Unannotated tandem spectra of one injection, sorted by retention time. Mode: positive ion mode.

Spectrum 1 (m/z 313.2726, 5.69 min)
m/z | Relative
83.0856 | 7
95.0848 | 16
109.1018 | 6
119.0854 | 6
137.0945 | 10
151.1008 | 9
153.1555 | 5
159.1126 | 11
163.1064 | 6
167.1048 | 6
208.1192 | 10
216.0040 | 5
227.1740 | 7
235.0620 | 9
239.2384 | 15
250.2554 | 7
253.2178 | 5
277.2183 | 7
295.1093 | 5
295.2378 | 8
297.1561 | 11
297.2328 | 8
313.2765 | 100

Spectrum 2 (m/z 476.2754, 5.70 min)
m/z | Relative
95.0837 | 12
120.9649 | 23
121.0974 | 12
151.1131 | 11
153.0934 | 9
164.0068 | 38
165.0058 | 11
186.0017 | 8
189.0957 | 8
189.1329 | 12
235.0761 | 11
238.1409 | 10
259.1525 | 10
273.1372 | 13
279.7210 | 9
307.2967 | 18
313.2728 | 66
314.2692 | 28
336.2316 | 8
337.2762 | 10
353.2659 | 8
371.3031 | 12
393.0848 | 8
409.1283 | 11
413.2653 | 12
425.2847 | 12
433.2297 | 47
449.1542 | 13
455.7202 | 9
459.3788 | 8
472.1925 | 8
472.7202 | 10
473.2680 | 84
473.3264 | 22
474.2763 | 54
476.2757 | 100

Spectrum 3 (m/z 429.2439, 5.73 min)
m/z | Relative
89.0577 | 11
96.0901 | 8
121.0648 | 5
123.1173 | 7
131.0836 | 5
147.1180 | 7
149.0191 | 7
149.0977 | 7
157.0977 | 7
173.0934 | 6
173.1261 | 7
175.1017 | 5
185.1343 | 7
187.0733 | 6
187.1478 | 13
193.0983 | 7
199.1491 | 7
221.1340 | 7
227.1420 | 6
230.0110 | 5
239.1365 | 6
241.1861 | 8
269.1902 | 8
273.1543 | 7
275.0022 | 6
293.2071 | 7
301.2210 | 9
337.2181 | 7
353.2423 | 7
365.2883 | 7
368.3285 | 6
372.1625 | 7
385.1706 | 8
411.2900 | 10
424.3311 | 5
429.2447 | 100

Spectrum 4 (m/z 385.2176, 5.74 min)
m/z | Relative
92.0565 | 4
119.0860 | 6
131.0825 | 5
146.0812 | 5
151.0127 | 5
161.1305 | 5
173.1314 | 4
178.9864 | 5
185.1286 | 3
191.1832 | 4
192.9608 | 6
194.1054 | 4
203.1851 | 10
224.1727 | 6
225.1252 | 5
229.1530 | 4
247.2464 | 5
263.1237 | 6
343.2148 | 4
345.0173 | 6
357.2054 | 6
368.3311 | 4
383.2928 | 4
385.2182 | 100

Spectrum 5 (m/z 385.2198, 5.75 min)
m/z | Relative
97.0655 | 3
121.0989 | 2
135.1209 | 2
158.1191 | 3
165.0880 | 2
185.1300 | 3
269.8403 | 2
319.1542 | 3
319.2314 | 2
343.0724 | 2
343.1951 | 2
343.2260 | 4
349.1695 | 3
357.1887 | 3
359.2322 | 4
367.1126 | 2
367.2109 | 3
367.3293 | 3
379.8354 | 4
383.1627 | 4
383.3226 | 2
385.2215 | 100

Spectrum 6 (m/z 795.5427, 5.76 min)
m/z | Relative
118.0919 | 4
134.0963 | 5
161.9615 | 4
170.1952 | 5
175.1461 | 5
216.0975 | 5
227.2049 | 5
249.1288 | 6
254.0164 | 5
257.2391 | 4
281.0602 | 4
288.1589 | 4
288.2905 | 4
298.0702 | 4
313.2877 | 6
315.2842 | 4
333.2431 | 6
381.2521 | 5
469.2965 | 4
480.1439 | 5
490.8228 | 4
521.0129 | 4
532.3016 | 4
542.3008 | 6
611.2996 | 5
616.8312 | 4
653.3415 | 4
672.4920 | 4
675.4506 | 5
689.2455 | 5
694.4846 | 6
716.5144 | 6
730.5047 | 5
788.4589 | 6
793.4795 | 11
795.5468 | 100

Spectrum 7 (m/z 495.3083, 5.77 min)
m/z | Relative
83.0839 | 12
85.0984 | 9
95.0841 | 18
97.0986 | 14
98.9836 | 51
123.1151 | 16
145.0841 | 10
151.0393 | 9
155.0099 | 100
156.0123 | 17
173.0202 | 80
177.0890 | 9
184.0712 | 38
191.1059 | 10
201.1256 | 10
229.0490 | 48
230.0517 | 14
247.0533 | 26
247.2413 | 9
302.0466 | 10
323.2956 | 11
325.2775 | 17
339.2858 | 34
371.1578 | 13
421.2678 | 9
435.8031 | 9
443.8149 | 10
446.2919 | 17
456.3191 | 14
460.4440 | 9
475.3242 | 9
475.3622 | 13
492.3373 | 11
492.8528 | 10
493.3180 | 19
495.3080 | 72

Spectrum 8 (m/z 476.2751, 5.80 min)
m/z | Relative
120.9653 | 8
123.1151 | 2
128.1144 | 2
136.9313 | 4
139.0736 | 2
145.0525 | 2
145.0994 | 5
146.9919 | 3
149.0940 | 3
151.0719 | 3
164.0075 | 4
172.9507 | 4
176.9923 | 3
195.0012 | 10
205.2007 | 3
225.0581 | 3
239.0476 | 2
239.2356 | 4
257.2675 | 2
265.8005 | 2
313.2740 | 30
314.2780 | 8
315.2596 | 3
335.2594 | 3
353.2817 | 2
354.2678 | 3
359.2371 | 3
415.2145 | 6
433.2302 | 72
434.2316 | 12
441.3514 | 3
449.2016 | 4
459.3091 | 5
473.2788 | 3
474.2647 | 2
476.2766 | 100

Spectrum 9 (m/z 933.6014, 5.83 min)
m/z | Relative
106.9510 | 13
133.0865 | 9
149.0957 | 10
170.1235 | 9
177.0377 | 9
217.1612 | 9
219.1431 | 9
277.0957 | 8
311.2044 | 10
313.2715 | 30
339.2865 | 100
340.2985 | 25
356.2747 | 11
367.2501 | 8
433.2296 | 18
442.2677 | 10
448.2291 | 10
454.2980 | 41
455.2986 | 14
476.2833 | 29
480.3060 | 66
481.3064 | 35
483.7099 | 9
498.2656 | 9
534.2988 | 10
584.2975 | 11
600.3745 | 10
603.8567 | 13
641.1790 | 11
843.5540 | 10
849.6910 | 9
859.4797 | 9
929.4832 | 12
929.6094 | 29
930.5955 | 20
931.6338 | 26

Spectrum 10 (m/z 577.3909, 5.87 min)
m/z | Relative
80.0550 | 3
119.0451 | 3
134.0877 | 3
149.1141 | 3
157.1228 | 3
167.1161 | 3
187.0763 | 3
199.1321 | 3
202.1640 | 3
208.0781 | 3
211.1401 | 4
225.1378 | 4
276.0408 | 3
280.2345 | 5
297.2376 | 3
298.2483 | 4
305.1435 | 3
308.0840 | 3
309.1997 | 3
319.2109 | 4
333.2111 | 3
338.2348 | 3
412.6568 | 3
416.2201 | 3
438.0676 | 3
447.1810 | 4
486.1969 | 3
513.2247 | 3
529.3855 | 3
531.8585 | 7
534.3641 | 6
559.2517 | 3
571.0403 | 3
575.3021 | 12
575.3884 | 3
577.3901 | 100

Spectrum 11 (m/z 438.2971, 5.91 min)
m/z | Relative
79.0579 | 6
86.1051 | 7
91.0551 | 7
129.0683 | 11
133.0396 | 9
154.1737 | 11
173.1379 | 8
179.1439 | 7
181.0946 | 6
189.0141 | 8
199.1468 | 8
226.9419 | 6
232.2075 | 8
257.2255 | 7
266.2864 | 46
268.0910 | 6
275.0959 | 6
285.3092 | 7
287.1957 | 6
296.9991 | 8
307.2011 | 10
316.2633 | 8
317.2469 | 7
319.1868 | 7
320.1851 | 7
328.0991 | 8
332.1352 | 6
343.0582 | 6
350.2817 | 6
371.8673 | 6
379.2753 | 6
393.8147 | 10
420.2887 | 8
422.2957 | 6
424.2809 | 6
438.3017 | 100

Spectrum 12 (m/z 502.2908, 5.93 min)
m/z | Relative
109.0997 | 3
120.9645 | 12
146.9989 | 4
149.0936 | 5
193.9652 | 5
195.0037 | 10
203.1743 | 3
227.1743 | 4
228.9756 | 4
246.9643 | 4
247.2381 | 3
258.2484 | 5
260.1900 | 4
264.9411 | 4
267.2037 | 4
285.1689 | 4
311.1474 | 3
319.1799 | 4
339.2898 | 27
340.2146 | 3
340.2996 | 7
354.2130 | 3
379.2758 | 5
415.3161 | 5
433.1911 | 4
441.2368 | 5
445.3119 | 5
446.3256 | 6
449.9951 | 4
459.2455 | 65
460.2548 | 14
475.2084 | 4
480.3094 | 5
499.3741 | 8
500.3761 | 6
502.2914 | 100

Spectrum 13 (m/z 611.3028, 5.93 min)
m/z | Relative
100.0724 | 6
121.0999 | 7
125.1362 | 7
133.0861 | 9
163.1101 | 7
165.0361 | 8
165.0909 | 7
173.1358 | 13
191.0522 | 7
229.1967 | 19
258.2428 | 8
260.7623 | 8
261.1392 | 10
273.1601 | 7
275.2501 | 7
345.2000 | 8
372.2193 | 10
411.9082 | 10
431.2165 | 8
431.2458 | 9
446.2285 | 6
449.7309 | 7
489.2897 | 9
491.2625 | 16
492.2596 | 8
526.2957 | 9
551.2893 | 13
552.2798 | 10
560.3315 | 8
563.0344 | 9
573.9127 | 7
608.3046 | 9
608.3798 | 9
608.8159 | 11
609.3419 | 20
611.3077 | 100

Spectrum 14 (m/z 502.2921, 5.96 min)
m/z | Relative
104.1005 | 8
139.0589 | 7
144.0797 | 15
148.0851 | 11
169.1851 | 12
175.1116 | 7
195.0008 | 15
203.1828 | 9
241.1019 | 8
261.2203 | 8
309.1547 | 8
317.1806 | 10
319.2657 | 10
320.2705 | 13
327.2893 | 11
339.2894 | 17
340.2897 | 15
353.2153 | 8
385.1879 | 10
407.3271 | 11
436.9741 | 7
441.1540 | 10
441.2451 | 22
451.3000 | 17
452.2040 | 9
456.1567 | 8
459.2472 | 90
460.2516 | 30
469.2960 | 8
475.2118 | 7
485.1286 | 7
486.2793 | 9
499.3029 | 8
499.3694 | 22
500.3428 | 15
502.2934 | 100

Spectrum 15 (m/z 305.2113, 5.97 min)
m/z | Relative
153.0023 | 5
159.0817 | 5
159.1111 | 4
161.0793 | 5
163.0734 | 7
170.1100 | 5
173.0922 | 5
203.1187 | 4
217.1592 | 22
218.1618 | 14
219.1797 | 5
220.1740 | 6
226.9399 | 5
232.1808 | 15
233.1813 | 5
235.1686 | 40
241.2066 | 5
241.2433 | 11
263.2015 | 81
264.2003 | 12
267.0174 | 5
292.9175 | 6
303.3047 | 4
305.2119 | 100

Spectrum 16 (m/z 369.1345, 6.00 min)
m/z | Relative
88.0378 | 4
95.0846 | 5
119.0869 | 4
121.0604 | 6
122.0645 | 4
127.0776 | 4
135.0415 | 6
155.0855 | 4
161.0966 | 6
165.0180 | 4
187.0776 | 9
188.9949 | 4
189.0774 | 3
195.1374 | 3
196.0518 | 5
199.0691 | 3
214.0583 | 3
216.1519 | 4
219.1315 | 3
243.1329 | 3
265.1948 | 3
270.0555 | 3
271.0573 | 5
289.2503 | 3
298.0501 | 4
302.3699 | 4
309.2597 | 6
313.0733 | 96
314.0776 | 30
315.0787 | 5
334.0237 | 3
341.3203 | 3
349.0937 | 3
353.2453 | 3
367.2803 | 4
369.1350 | 100

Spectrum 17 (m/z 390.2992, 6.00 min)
m/z | Relative
108.0877 | 5
135.0847 | 8
136.1198 | 7
139.1092 | 7
147.1146 | 6
164.0645 | 4
164.1189 | 6
174.1416 | 5
185.1014 | 6
193.1652 | 5
194.1503 | 5
216.1796 | 6
225.1895 | 4
234.1573 | 4
245.1742 | 6
246.2276 | 6
247.9167 | 7
249.1860 | 5
261.1673 | 5
284.2730 | 5
285.2955 | 8
333.2022 | 5
336.2178 | 5
339.2896 | 6
353.3483 | 4
354.2564 | 5
354.2848 | 7
355.2756 | 8
357.2857 | 6
372.3340 | 5
388.1739 | 5
388.2218 | 4
390.2958 | 100

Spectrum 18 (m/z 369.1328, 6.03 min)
m/z | Relative
91.0576 | 4
145.0971 | 3
157.0993 | 3
161.0558 | 3
169.0266 | 5
184.0736 | 3
195.1736 | 4
229.9155 | 2
242.0564 | 2
243.0736 | 3
243.2078 | 3
245.1922 | 3
265.0325 | 4
267.0666 | 3
270.0536 | 2
313.0684 | 100
314.0816 | 11
349.3251 | 4
350.3124 | 4
351.2570 | 3
352.0304 | 3
352.1771 | 3
367.2428 | 3
367.2747 | 7
367.3321 | 2
369.1338 | 81

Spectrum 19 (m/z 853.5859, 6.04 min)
m/z | Relative
81.0703 | 1
89.0555 | 2
95.0448 | 1
99.0797 | 1
103.1213 | 1
133.0977 | 2
195.0753 | 1
201.1263 | 2
217.1568 | 1
250.1200 | 1
294.2377 | 1
442.2296 | 1
448.2919 | 2
487.2923 | 1
497.7956 | 1
516.3103 | 2
552.9658 | 1
555.2859 | 1
587.8531 | 2
639.3721 | 2
655.9147 | 2
676.4245 | 1
678.4056 | 1
740.6351 | 1
743.4066 | 2
765.9930 | 1
789.2726 | 1
801.4202 | 2
849.1944 | 2
849.6364 | 3
850.5593 | 2
850.6274 | 3
851.4022 | 2
851.5226 | 4
852.0190 | 2
853.5879 | 100

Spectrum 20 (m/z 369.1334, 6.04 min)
m/z | Relative
100.0742 | 3
118.0375 | 2
119.0855 | 3
133.0283 | 3
135.0462 | 4
151.1480 | 4
165.0524 | 3
167.1385 | 3
171.0360 | 2
177.1620 | 2
185.0614 | 5
187.0744 | 6
189.1237 | 4
211.0760 | 5
214.2528 | 2
225.0503 | 3
253.0498 | 3
254.0631 | 3
270.1678 | 5
298.0539 | 4
307.2302 | 3
313.0698 | 80
313.9186 | 3
314.0757 | 18
316.2886 | 2
342.8792 | 3
351.2642 | 3
367.1344 | 7
367.2693 | 4
367.3407 | 3
369.1343 | 100

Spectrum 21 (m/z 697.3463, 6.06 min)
m/z | Relative
79.0543 | 9
80.0520 | 10
89.0594 | 23
115.0380 | 9
147.1180 | 9
169.1014 | 9
177.1033 | 12
188.1065 | 11
197.1429 | 13
210.1199 | 16
218.1101 | 10
265.1735 | 11
283.1192 | 11
287.2018 | 9
315.2444 | 10
317.1036 | 9
457.2534 | 24
465.2523 | 13
517.2730 | 11
539.2932 | 9
550.6652 | 9
552.5262 | 15
553.5447 | 12
554.5538 | 17
577.3090 | 25
586.3159 | 9
637.3215 | 28
639.3459 | 11
666.8644 | 9
678.7620 | 10
692.4382 | 15
693.4877 | 11
694.3590 | 20
694.7676 | 10
695.3575 | 32
697.3418 | 100

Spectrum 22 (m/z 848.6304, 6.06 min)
m/z | Relative
117.0916 | 49
123.0815 | 21
133.0839 | 42
209.1633 | 26
233.0757 | 23
233.1734 | 22
267.2381 | 25
273.1731 | 27
309.1733 | 20
333.2065 | 28
341.3059 | 21
342.1540 | 19
352.2169 | 22
363.1873 | 26
385.3354 | 19
413.0297 | 21
417.3106 | 19
425.1595 | 19
434.3163 | 19
465.0543 | 25
478.2990 | 28
517.2885 | 22
596.3207 | 25
619.0438 | 21
622.1754 | 19
680.3727 | 39
765.5294 | 84
766.5398 | 80
767.0423 | 34
791.9758 | 21
804.7543 | 28
831.5793 | 19
845.5105 | 66
846.1541 | 25
846.5258 | 40
848.6323 | 100

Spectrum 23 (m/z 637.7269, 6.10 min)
m/z | Relative
85.0971 | 23
89.0583 | 28
103.0716 | 20
124.0831 | 23
131.0686 | 16
133.0850 | 100
144.0761 | 25
163.1099 | 16
165.0911 | 25
166.0869 | 19
177.1119 | 98
199.1308 | 26
210.1135 | 23
221.1415 | 18
247.2068 | 63
248.2112 | 20
254.1482 | 25
311.2221 | 16
312.2043 | 20
347.2070 | 32
353.7185 | 15
376.9074 | 16
451.2334 | 36
495.2602 | 31
539.2852 | 19
567.3124 | 16
617.3777 | 16
632.0426 | 22
635.4093 | 23
636.0639 | 27
637.7231 | 61

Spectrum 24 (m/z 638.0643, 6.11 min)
m/z | Relative
89.0591 | 61
102.0668 | 26
121.0669 | 20
124.0800 | 22
127.1454 | 15
133.0849 | 100
177.1107 | 76
185.0327 | 12
188.1062 | 20
199.1253 | 15
209.1194 | 15
211.1166 | 12
212.1295 | 14
232.1295 | 30
243.1583 | 15
247.2045 | 30
265.1636 | 17
276.1644 | 15
291.2362 | 23
298.1696 | 16
311.2017 | 27
311.7086 | 12
363.1795 | 15
407.2018 | 17
408.2061 | 14
420.2301 | 14
495.2552 | 12
525.2916 | 15
630.3851 | 22
632.0458 | 22
632.7183 | 29
636.0748 | 24
636.4036 | 18

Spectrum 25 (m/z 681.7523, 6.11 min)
m/z | Relative
87.0410 | 20
89.0583 | 100
117.0885 | 9
121.0688 | 19
124.0813 | 22
133.0860 | 71
144.0734 | 19
165.0883 | 15
166.0906 | 21
177.1120 | 48
205.1144 | 9
221.1403 | 23
243.1154 | 13
247.2060 | 12
248.2112 | 8
254.1404 | 14
265.1659 | 10
291.2367 | 13
309.1929 | 19
333.2158 | 10
347.8849 | 9
355.2309 | 10
377.2388 | 9
407.2099 | 16
451.2346 | 24
495.2583 | 10
539.2809 | 14
674.4351 | 13
675.0894 | 12
675.4396 | 10
678.3939 | 10
679.4666 | 11
680.0963 | 34
681.7458 | 42

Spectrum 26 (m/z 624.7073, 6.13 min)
m/z | Relative
89.0584 | 4
133.0853 | 3
177.1114 | 3
243.9406 | 2
245.9371 | 3
246.9200 | 2
247.9314 | 2
269.9369 | 2
287.9446 | 2
289.9437 | 3
331.9529 | 3
351.9610 | 2
393.9685 | 3
413.9768 | 3
475.9961 | 3
477.9875 | 3
540.0062 | 8
558.0198 | 4
622.0294 | 100
623.0330 | 18
624.7012 | 12

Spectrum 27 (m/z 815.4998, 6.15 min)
m/z | Relative
85.1007 | 3
87.0421 | 3
89.0584 | 13
102.0681 | 2
117.0886 | 4
121.0635 | 3
124.0821 | 3
131.0691 | 3
133.0844 | 12
135.0807 | 2
144.0774 | 2
166.0897 | 2
177.1100 | 5
178.1140 | 3
188.1059 | 2
190.1192 | 3
221.1380 | 6
247.2075 | 7
265.1665 | 3
291.2333 | 6
292.2352 | 2
309.1933 | 4
335.2512 | 2
407.2001 | 3
451.2291 | 4
523.2724 | 2
772.4531 | 3
772.9362 | 3
773.4323 | 3
789.4478 | 2
798.5116 | 2
811.5366 | 4
812.0311 | 2
813.0123 | 44
813.5160 | 36
815.4924 | 100

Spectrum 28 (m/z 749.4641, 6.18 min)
m/z | Relative
85.0995 | 4
87.0423 | 7
89.0582 | 21
117.0901 | 4
121.0623 | 7
131.0689 | 4
133.0848 | 29
155.0986 | 6
165.0898 | 4
166.0916 | 4
175.0950 | 4
177.1119 | 18
199.1241 | 7
219.1240 | 4
221.1372 | 15
227.2002 | 23
228.2009 | 4
243.1230 | 5
243.1514 | 8
247.2042 | 11
265.1656 | 12
291.2317 | 12
335.2567 | 5
353.2183 | 3
407.1961 | 5
451.2341 | 4
495.2530 | 5
551.3060 | 3
706.3973 | 4
738.4517 | 9
738.9568 | 4
739.4666 | 4
746.4496 | 5
746.5258 | 17
746.9716 | 100
747.4740 | 74

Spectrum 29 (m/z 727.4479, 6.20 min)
m/z | Relative
85.1000 | 4
87.0428 | 4
89.0589 | 19
102.0669 | 4
121.0647 | 3
124.0810 | 4
127.1482 | 3
131.0703 | 5
133.0848 | 24
134.0872 | 3
146.0926 | 2
147.0791 | 3
165.0918 | 5
166.0910 | 3
175.0965 | 4
177.1117 | 18
178.1157 | 3
199.1239 | 6
221.1400 | 6
227.2002 | 100
228.2035 | 17
243.1506 | 9
247.2051 | 11
265.1635 | 6
287.1489 | 2
287.1762 | 4
291.2303 | 9
309.1902 | 5
335.2584 | 5
407.2023 | 3
451.2297 | 3
716.4486 | 7
716.9449 | 3
724.4341 | 6
724.9595 | 69
725.4611 | 51

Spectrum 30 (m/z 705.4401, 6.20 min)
m/z | Relative
87.0425 | 4
89.0581 | 15
127.1478 | 2
131.0681 | 5
133.0849 | 25
146.0893 | 3
175.0950 | 2
177.1123 | 11
191.1064 | 2
199.1256 | 4
221.1365 | 9
227.2001 | 100
228.2036 | 19
243.1516 | 4
247.2030 | 8
248.2106 | 2
265.1662 | 3
291.2296 | 6
309.1894 | 3
335.2612 | 3
407.2042 | 2
451.2289 | 5
495.2539 | 3
507.2745 | 4
685.4731 | 7
686.4805 | 4
694.4297 | 3
694.9401 | 3
702.4182 | 2
702.5020 | 37
702.9456 | 29
703.4509 | 22
703.4996 | 17

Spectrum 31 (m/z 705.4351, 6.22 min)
m/z | Relative
87.0430 | 3
89.0585 | 9
133.0851 | 12
177.1118 | 6
221.1368 | 3
227.2002 | 100
228.2038 | 19
507.2771 | 5
685.4788 | 8
686.4786 | 4
702.4991 | 38
702.9485 | 9
703.4510 | 9
703.5020 | 19

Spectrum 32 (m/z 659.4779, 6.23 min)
m/z | Relative
89.0591 | 7
133.0851 | 7
177.1107 | 3
227.2003 | 100
228.2039 | 16
463.2507 | 2
641.4478 | 9
642.4498 | 4
659.4769 | 15

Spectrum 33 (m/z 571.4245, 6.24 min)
m/z | Relative
89.0590 | 5
133.0850 | 5
177.1125 | 2
227.2002 | 100
228.2039 | 15
553.3956 | 14
554.3993 | 4
571.4250 | 8

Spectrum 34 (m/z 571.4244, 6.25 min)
m/z | Relative
89.0591 | 4
133.0852 | 4
227.2002 | 100
228.2036 | 15
553.3948 | 14
554.3981 | 5
571.4236 | 8

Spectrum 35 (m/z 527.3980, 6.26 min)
m/z | Relative
89.0588 | 4
133.0853 | 3
177.1104 | 2
227.2003 | 100
228.2038 | 15
509.3679 | 15
510.3728 | 5
527.3967 | 5

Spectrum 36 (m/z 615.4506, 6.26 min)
m/z | Relative
89.0591 | 5
133.0847 | 5
177.1130 | 2
227.2001 | 100
228.2037 | 15
419.2251 | 3
597.4211 | 13
598.4251 | 4
615.4515 | 13

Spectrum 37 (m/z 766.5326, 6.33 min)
m/z | Relative
89.0576 | 22
131.0668 | 6
133.0590 | 6
133.0831 | 25
147.0809 | 7
151.0699 | 5
158.0870 | 5
165.0949 | 11
168.1080 | 6
175.1252 | 5
177.1128 | 10
191.0997 | 6
193.1229 | 6
235.0947 | 6
247.2062 | 27
248.2073 | 9
269.2251 | 5
291.2294 | 19
307.2303 | 6
317.2450 | 7
318.2139 | 5
331.1793 | 6
404.2238 | 6
415.2382 | 5
416.3209 | 7
490.6862 | 6
507.2772 | 8
523.2831 | 6
611.3085 | 5
685.3767 | 17
754.9147 | 6
763.4329 | 13
763.5143 | 28
764.4579 | 9
764.5206 | 15
766.5341 | 100

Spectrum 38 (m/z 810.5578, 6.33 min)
m/z | Relative
87.0438 | 22
89.0575 | 24
111.0728 | 8
131.0861 | 7
133.0866 | 25
149.0964 | 11
177.1118 | 10
227.1804 | 7
228.1370 | 9
243.1246 | 8
247.2013 | 31
248.2123 | 10
273.2195 | 7
279.1595 | 7
291.2312 | 12
292.2391 | 11
334.2362 | 6
397.2122 | 7
397.2642 | 7
417.3197 | 6
439.3234 | 11
456.2621 | 7
463.2488 | 7
561.2342 | 7
629.3502 | 10
722.4877 | 6
729.3940 | 10
747.3979 | 7
794.5153 | 8
806.5121 | 10
807.3947 | 11
807.4483 | 45
807.5385 | 22
808.4456 | 12
808.5623 | 17
810.5599 | 100

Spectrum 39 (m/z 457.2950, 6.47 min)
m/z | Relative
81.0293 | 7
87.0452 | 6
89.0585 | 8
121.1005 | 5
124.1281 | 8
139.0738 | 5
140.9567 | 6
149.0923 | 7
149.1303 | 5
152.0778 | 6
163.1077 | 5
163.1480 | 5
170.1106 | 6
173.1334 | 5
203.1405 | 7
204.1075 | 6
213.1627 | 5
214.9922 | 5
215.1134 | 7
233.1886 | 6
235.0393 | 5
240.0183 | 6
253.1892 | 5
283.1735 | 5
285.2216 | 9
304.3048 | 5
315.1742 | 15
391.3456 | 5
419.3492 | 6
441.3269 | 16
442.3301 | 14
454.2714 | 9
454.3692 | 6
455.0506 | 5
455.3354 | 12
457.2927 | 100

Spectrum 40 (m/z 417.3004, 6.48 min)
m/z | Relative
83.0840 | 16
86.0950 | 22
108.0453 | 16
118.0832 | 19
122.0689 | 32
135.0816 | 16
137.0574 | 76
149.0946 | 16
165.0907 | 82
175.0743 | 26
177.0887 | 33
177.1254 | 22
189.1264 | 34
191.1047 | 22
201.1595 | 16
203.1037 | 20
204.9291 | 16
205.1225 | 16
207.1039 | 28
217.1198 | 26
231.1449 | 44
243.9560 | 17
254.1348 | 17
273.1854 | 16
276.1668 | 21
291.2357 | 16
308.1356 | 16
371.2903 | 23
397.3321 | 28
398.3028 | 16
399.2831 | 27
400.2950 | 33
401.3380 | 20
415.2188 | 19
415.2850 | 19
417.3000 | 100

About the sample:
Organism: Homo sapiens
MS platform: maXis impact HD
Sample: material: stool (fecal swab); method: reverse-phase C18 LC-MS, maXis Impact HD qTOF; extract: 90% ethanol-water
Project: American Gut Phase 1 - Metabolomics
